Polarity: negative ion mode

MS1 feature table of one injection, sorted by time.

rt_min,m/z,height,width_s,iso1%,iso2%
9.54,218.865,1.1e1,5,-,-
9.54,217.865,1.1e1,5,-,-
9.55,216.863,7.5e0,4,-,-
9.56,178.985,1.9e1,6,-,-
9.56,114.938,1.7e1,13,-,-
9.56,183.019,1.3e1,9,-,-
9.56,151.930,4.6e0,6,-,-
9.57,199.867,1.8e1,4,-,-
9.57,334.780,7.3e0,4,-,-
9.58,112.990,9.1e0,5,-,-
9.59,126.938,5.3e0,4,-,-
9.61,262.862,1.4e1,5,-,-
9.61,272.788,1.1e1,3,-,-
9.61,113.935,6.4e0,5,-,-
9.61,104.929,5.1e0,8,-,-
9.62,103.924,1.4e1,7,-,-
9.63,174.880,1.9e1,8,-,-
9.63,118.997,1.2e1,9,-,-
9.63,429.798,5.1e0,5,-,-
9.65,118.994,1.1e1,11,-,-
9.65,173.935,6.7e0,5,-,-
9.65,218.985,6.7e0,4,-,-
9.66,118.932,1.0e1,6,-,-
9.67,168.989,1.6e1,8,-,-
9.67,112.985,1.1e1,5,-,-
9.67,117.931,3.3e1,46,-,-
9.67,187.987,9.1e0,5,-,-
9.68,206.976,3.4e1,10,-,-
9.68,135.902,7.6e0,3,-,-
9.69,168.994,7.1e0,4,-,-
9.69,109.947,6.1e0,5,-,-
9.71,134.899,1.6e1,4,-,-
9.72,136.895,4.1e0,6,-,-
9.72,134.994,1.6e1,7,-,-
9.72,218.877,1.3e1,7,-,-
9.73,378.809,5.5e0,5,-,-
9.74,113.928,6.1e0,6,-,-
9.75,101.934,1.4e1,15,-,-
9.75,178.979,1.3e1,7,-,-
9.76,102.953,3.1e1,8,-,-
9.76,134.897,1.2e1,3,-,-
9.77,125.932,3.2e1,35,-,-
9.77,145.932,2.4e1,27,-,-
9.78,183.015,1.3e1,5,-,-
9.78,172.869,1.0e1,3,-,-
9.79,103.922,1.6e1,9,-,-
9.79,127.876,5.1e0,4,-,-
9.81,118.930,1.4e1,7,-,-
9.82,206.978,3.0e1,9,-,-
9.82,172.869,1.0e1,3,-,-
9.82,129.937,8.1e0,9,-,-
9.83,162.982,1.0e1,4,-,-
9.83,216.864,9.5e0,5,-,-
9.83,218.990,6.1e0,5,-,-
9.83,112.988,8.3e0,6,-,-
9.84,485.274,6.0e1,5,-,-
9.84,531.281,5.6e1,5,-,-
9.84,215.865,7.1e0,3,-,-
9.85,485.280,4.6e1,4,-,-
9.85,249.192,4.4e1,13,-,-
9.85,110.955,8.1e0,6,-,-
9.86,126.933,7.7e0,5,-,-
9.86,110.952,6.1e0,8,-,-
9.87,459.221,9.1e0,6,-,-
9.89,134.985,1.2e1,3,-,-
9.89,118.926,8.1e0,4,-,-
9.89,685.487,7.1e0,9,-,-
9.89,532.286,1.4e1,4,-,-
9.89,178.981,9.5e0,3,-,-
9.90,249.188,3.8e1,4,-,-
9.91,173.872,2.1e1,6,-,-
9.91,162.985,1.8e1,23,-,-
9.91,199.851,1.1e1,4,-,-
9.92,102.952,3.3e1,4,-,-
9.92,146.940,2.8e1,20,-,-
9.93,250.188,9.1e0,5,-,-
9.94,183.019,1.4e1,8,-,-
9.94,188.871,8.1e0,4,-,-
9.94,206.978,3.5e1,7,-,-
9.94,114.939,2.2e1,6,-,-
9.95,368.978,1.4e1,5,-,-
9.95,125.890,5.1e0,5,-,-
9.96,134.989,1.4e1,7,-,-
9.97,127.937,7.1e0,4,-,-
9.98,101.940,1.9e1,4,-,-
9.98,118.993,6.6e0,4,-,-
9.99,173.877,1.4e1,3,-,-
9.99,128.928,5.1e0,5,-,-
10.00,178.981,1.5e1,4,-,-
10.00,171.935,1.0e1,6,-,-
10.00,171.879,7.6e0,2,-,-
10.00,190.935,1.0e1,4,-,-
10.02,253.095,9.1e0,2,-,-
10.05,173.875,2.2e1,4,-,-
10.05,145.932,2.1e1,11,-,-
10.05,146.938,1.9e1,6,-,-
10.05,135.901,7.1e0,5,-,-
10.05,147.898,5.1e0,5,-,-
10.07,721.371,5.7e1,5,48,-
10.08,532.284,1.2e1,7,-,-
10.09,176.860,6.1e0,3,-,-
10.10,117.931,3.9e1,24,-,-
10.10,125.931,3.1e1,4,-,-
10.10,114.936,2.6e1,4,-,-
10.10,249.189,2.4e1,8,-,-
10.10,630.209,8.1e0,5,-,-
10.11,146.942,2.2e1,7,-,-
10.11,101.942,1.5e1,4,-,-
10.11,486.285,1.3e1,11,-,-
10.11,217.859,1.1e1,6,-,-
10.11,206.975,2.8e1,6,-,-
10.12,187.857,9.8e0,6,-,-
10.12,368.977,8.8e0,4,-,-
10.12,265.833,4.1e0,4,-,-
10.13,676.364,2.7e1,7,-,-
10.14,183.017,1.2e1,10,-,-
10.15,173.878,1.8e1,6,-,-
10.16,649.323,9.3e0,5,-,-
10.16,123.906,5.1e0,9,-,-
10.16,721.362,4.8e1,10,-,-
10.17,102.951,4.2e1,26,-,-
10.18,485.283,4.7e1,11,-,-
10.18,178.980,1.2e1,6,-,-
10.18,126.933,1.0e1,7,-,-
10.18,112.984,9.1e0,4,-,-
10.19,145.930,1.8e1,4,-,-
10.20,249.186,3.0e1,6,-,-
10.22,134.898,1.4e1,5,-,-
10.22,125.929,3.2e1,5,-,-
10.22,118.930,1.0e1,9,-,-
10.23,126.937,1.0e1,4,-,-
10.24,117.929,3.4e1,9,-,-
10.24,584.188,1.0e1,5,-,-
10.25,485.274,3.1e1,5,-,-
10.25,145.933,2.2e1,13,-,-
10.26,178.984,1.6e1,5,-,-
10.26,216.856,1.2e1,10,-,-
10.26,172.869,7.3e0,3,-,-
10.27,469.772,6.1e0,5,-,-
10.27,457.808,4.1e0,4,-,-
10.29,685.467,7.1e0,5,-,-
10.29,129.941,5.1e0,5,-,-
10.30,125.933,3.1e1,8,-,-
10.32,144.927,3.5e1,16,-,-
10.33,206.975,2.6e1,4,-,-
10.35,117.931,3.7e1,23,-,-
10.35,118.996,1.0e1,5,-,-
10.36,101.940,1.9e1,14,-,-
10.36,378.785,6.1e0,4,-,-
10.36,135.900,6.1e0,4,-,-
10.37,144.924,3.5e1,4,-,-
10.38,134.992,1.2e1,6,-,-
10.38,198.864,7.1e0,6,-,-
10.38,169.878,5.1e0,5,-,-
10.38,189.858,6.1e0,5,-,-
10.38,160.897,5.1e0,5,-,-
10.39,134.901,9.1e0,4,-,-
10.39,187.983,8.1e0,3,-,-
10.39,135.904,6.1e0,5,-,-
10.39,130.889,6.1e0,7,-,-
10.40,103.920,1.1e1,4,-,-
10.40,187.854,1.0e1,2,-,-
10.41,162.986,2.2e1,5,-,-
10.41,401.811,5.0e0,3,-,-
10.42,206.975,3.0e1,6,-,-
10.44,206.979,2.8e1,4,-,-
10.45,675.364,5.9e1,5,-,-
10.45,190.926,9.1e0,5,-,-
10.46,173.876,2.4e1,6,-,-
10.46,339.200,8.1e0,4,-,-
10.47,721.370,4.4e1,15,-,-
10.47,174.872,2.1e1,12,-,-
10.47,216.860,1.0e1,5,-,-
10.47,180.973,7.1e0,5,-,-
10.48,125.931,4.3e1,23,-,-
10.48,418.976,2.6e1,6,-,-
10.48,134.988,1.4e1,14,-,-
10.48,143.993,7.1e0,4,-,-
10.49,162.983,1.3e1,3,-,-
10.49,675.353,5.8e1,6,-,-
10.49,178.981,1.8e1,2,-,-
10.49,176.866,6.1e0,4,-,-
10.49,171.871,6.1e0,5,-,-
10.50,344.858,6.1e0,3,-,-
10.52,144.924,3.8e1,9,-,-
10.53,118.934,1.2e1,4,-,-
10.53,218.876,1.2e1,5,-,-
10.54,102.948,2.8e1,5,-,-
10.54,146.942,2.4e1,14,-,-
10.54,216.857,1.1e1,5,-,-
10.54,287.775,6.1e0,3,-,-
10.54,143.989,5.1e0,5,-,-
10.54,114.934,1.5e1,8,-,-
10.55,722.373,2.2e1,3,-,-
10.55,118.995,1.2e1,6,-,-
10.56,162.988,1.8e1,8,-,-
10.56,199.858,1.4e1,3,-,-
10.57,676.362,2.4e1,6,-,-
10.58,114.939,1.9e1,6,-,-
10.58,110.956,6.1e0,3,-,-
10.58,677.347,4.1e0,4,-,-
10.58,101.924,4.1e0,4,-,-
10.60,134.994,1.3e1,9,-,-
10.60,154.941,5.1e0,4,-,-
10.60,129.940,4.1e0,3,-,-
10.61,172.873,1.5e1,8,-,-
10.61,127.935,9.5e0,6,-,-
10.62,173.873,2.1e1,5,-,-
10.62,174.877,1.9e1,7,-,-
10.62,134.894,1.2e1,12,-,-
10.62,216.863,1.1e1,6,-,-
10.64,206.973,2.8e1,5,-,-
10.64,113.930,9.1e0,3,-,-
10.65,418.985,1.8e1,4,-,-
10.65,187.861,1.1e1,3,-,-
10.66,137.011,3.6e1,45,-,-
10.66,134.993,1.1e1,4,-,-
10.67,102.950,3.3e1,10,-,-
10.67,172.866,1.1e1,6,-,-
10.67,112.992,7.1e0,4,-,-
10.67,173.937,5.1e0,4,-,-
10.69,125.930,3.2e1,10,-,-
10.69,199.861,1.6e1,4,-,-
10.69,215.869,9.1e0,6,-,-
10.70,272.790,1.5e1,7,-,-
10.71,118.998,1.0e1,4,-,-
10.71,190.935,1.0e1,7,-,-
10.72,127.940,5.1e0,7,-,-
10.73,126.934,9.1e0,9,-,-
10.73,218.863,7.1e0,5,-,-
10.74,178.982,1.2e1,4,-,-
10.74,112.988,9.3e0,5,-,-
10.75,134.897,1.6e1,9,-,-
10.75,262.859,1.1e1,5,-,-
10.76,144.926,3.7e1,15,-,-
10.76,145.930,2.3e1,7,-,-
10.76,134.989,1.6e1,8,-,-
10.76,187.985,1.0e1,3,-,-
10.77,100.935,5.5e1,80,-,-
10.78,183.018,1.2e1,21,-,-
10.78,685.488,9.1e0,6,-,-
10.78,142.934,8.8e0,4,-,-
10.78,562.322,7.1e0,3,-,-
10.79,189.860,8.1e0,4,-,-
10.79,218.990,6.1e0,5,-,-
10.80,378.787,7.1e0,5,-,-
10.80,136.894,6.1e0,7,-,-
10.80,368.976,4.1e0,5,-,-
10.81,118.995,1.0e1,5,-,-
10.81,113.926,6.1e0,4,-,-
10.82,137.012,3.7e1,14,-,-
10.82,123.906,7.1e0,8,-,-
10.82,175.873,7.1e0,3,-,-
10.82,110.949,6.1e0,3,-,-
10.82,172.873,1.7e1,4,-,-
10.82,112.983,1.2e1,3,-,-
10.84,102.952,3.9e1,25,-,-
10.84,168.988,9.8e0,7,-,-
10.85,199.852,1.4e1,5,-,-
10.86,134.993,1.1e1,5,-,-
10.86,135.900,6.1e0,8,-,-
10.87,144.929,3.2e1,4,-,-
10.88,190.934,8.1e0,5,-,-
10.88,229.015,6.1e0,5,-,-
10.89,118.930,1.4e1,5,-,-
10.89,183.012,1.2e1,3,-,-
10.89,189.866,9.1e0,3,-,-
10.90,162.988,2.1e1,6,-,-
10.90,172.865,1.6e1,7,-,-
10.90,173.876,1.4e1,9,-,-
10.90,101.934,1.0e1,4,-,-
10.90,270.862,8.1e0,4,-,-
10.90,214.862,5.2e0,4,-,-
10.90,113.929,5.1e0,4,-,-
10.90,476.207,4.1e0,6,-,-
10.93,352.855,5.8e0,6,-,-
10.93,146.940,2.1e1,27,-,-
10.94,112.988,1.3e1,5,-,-
10.94,134.989,1.1e1,5,-,-
10.94,300.879,5.1e0,4,-,-
10.96,190.925,1.1e1,5,-,-
10.96,562.317,6.1e0,5,-,-
10.98,199.863,1.8e1,4,-,-
10.99,686.501,5.1e0,5,-,-
11.01,134.991,1.3e1,8,-,-
11.01,418.988,8.1e0,5,-,-
11.02,114.939,2.3e1,27,-,-
11.03,485.285,1.2e1,6,-,-
11.03,126.933,1.1e1,7,-,-
11.03,187.856,9.9e0,4,-,-
11.03,155.883,5.1e0,4,-,-
11.04,137.012,3.7e1,14,-,-
11.04,685.486,1.4e1,12,-,-
11.04,118.934,1.3e1,4,-,-
11.04,165.908,6.1e0,8,-,-
11.04,206.979,2.7e1,6,-,-
11.07,162.987,1.9e1,6,-,-
11.07,189.868,8.1e0,3,-,-
11.08,134.897,1.4e1,11,-,-
11.08,229.020,1.0e1,4,-,-
11.09,199.855,1.8e1,5,-,-
11.10,118.998,8.7e0,3,-,-
11.10,198.872,7.1e0,7,-,-
11.11,112.986,1.0e1,5,-,-
11.11,171.924,7.1e0,6,-,-
11.12,102.949,2.9e1,8,-,-
11.12,137.009,2.6e1,5,-,-
11.12,113.929,5.1e0,5,-,-
11.12,743.471,5.1e0,4,-,-
11.13,101.936,1.6e1,9,-,-
11.13,160.913,1.1e1,5,-,-
11.13,143.997,5.1e0,4,-,-
11.14,112.990,1.1e1,3,-,-
11.14,197.866,5.1e0,6,-,-
11.15,136.894,7.1e0,6,-,-
11.15,135.905,6.1e0,6,-,-
11.15,559.313,1.4e1,10,-,-
11.15,200.863,1.2e1,3,-,-
11.15,190.935,8.7e0,5,-,-
11.15,151.931,5.1e0,4,-,-
11.16,218.874,1.2e1,3,-,-
11.17,146.937,2.7e1,5,-,-
11.18,178.982,1.4e1,6,-,-
11.19,125.932,3.9e1,28,-,-
11.19,118.995,1.1e1,8,-,-
11.20,187.988,9.6e0,4,-,-
11.20,685.531,6.1e0,5,-,-
11.21,103.922,1.0e1,6,-,-
11.21,265.156,9.4e0,4,-,-
11.21,272.797,9.1e0,2,-,-
11.22,114.939,2.0e1,5,-,-
11.22,183.021,1.2e1,5,-,-
11.22,368.972,5.1e0,3,-,-
11.23,173.874,2.3e1,12,-,-
11.24,146.941,2.3e1,10,-,-
11.24,118.939,1.9e1,5,-,-
11.24,174.877,1.5e1,6,-,-
11.25,145.932,2.3e1,8,-,-
11.25,162.984,2.0e1,9,-,-
11.26,112.986,1.2e1,7,-,-
11.26,686.481,9.1e0,5,-,-
11.26,109.945,5.1e0,4,-,-
11.26,127.871,6.0e0,3,-,-
11.29,559.324,1.6e1,8,-,-
11.30,178.982,1.7e1,4,-,-
11.31,173.873,2.0e1,3,-,-
11.31,476.187,5.2e0,3,-,-
11.32,102.950,2.8e1,8,-,-
11.33,206.973,3.1e1,9,-,-
11.33,190.927,1.3e1,2,-,-
11.33,126.935,6.1e0,5,-,-
11.34,117.931,3.6e1,56,-,-
11.34,145.939,1.5e1,5,-,-
11.34,118.931,1.1e1,7,-,-
11.37,137.011,3.3e1,11,-,-
11.37,112.990,1.5e1,6,-,-
11.37,109.940,5.1e0,5,-,-
11.37,200.867,1.2e1,4,-,-
11.37,816.488,4.1e0,3,-,-
11.38,174.875,2.4e1,4,-,-
11.38,134.987,1.3e1,2,-,-
11.38,134.900,1.1e1,4,-,-
11.39,125.930,4.1e1,6,-,-
11.39,118.995,9.1e0,6,-,-
11.39,183.862,5.1e0,6,-,-
11.39,368.974,5.1e0,5,-,-
11.40,272.797,1.0e1,8,-,-
11.41,102.950,3.4e1,5,-,-
11.42,297.155,2.6e1,9,-,-
11.42,103.920,1.2e1,20,-,-
11.42,162.987,1.5e1,7,-,-
11.43,145.931,2.2e1,14,-,-
11.43,173.872,1.6e1,4,-,-
11.43,112.987,1.1e1,3,-,-
11.43,910.330,6.1e0,7,-,-
11.43,125.874,6.1e0,6,-,-
11.43,113.927,6.1e0,5,-,-
11.45,178.980,1.1e1,3,-,-
11.46,174.872,1.7e1,4,-,-
11.46,142.934,7.1e0,9,-,-
11.47,485.288,1.6e1,3,-,-
11.47,109.940,6.1e0,5,-,-
11.48,174.868,1.6e1,17,-,-
11.48,200.856,1.4e1,3,-,-
11.48,118.993,9.1e0,6,-,-
11.49,114.938,2.4e1,23,-,-
11.50,216.856,1.0e1,4,-,-
11.51,171.875,1.1e1,4,-,-
11.51,816.501,9.1e0,3,-,-
11.52,505.256,2.1e1,6,-,-
11.53,173.876,1.9e1,5,-,-
11.53,134.894,1.1e1,3,-,-
11.53,352.851,8.1e0,6,-,-
11.53,486.283,5.1e0,7,-,-
11.53,265.151,4.2e1,13,-,-
11.53,146.935,1.7e1,7,-,-
11.53,172.866,1.2e1,8,-,-
11.53,190.927,8.1e0,4,-,-
11.53,146.963,7.0e0,5,-,-
11.54,206.979,2.4e1,8,-,-
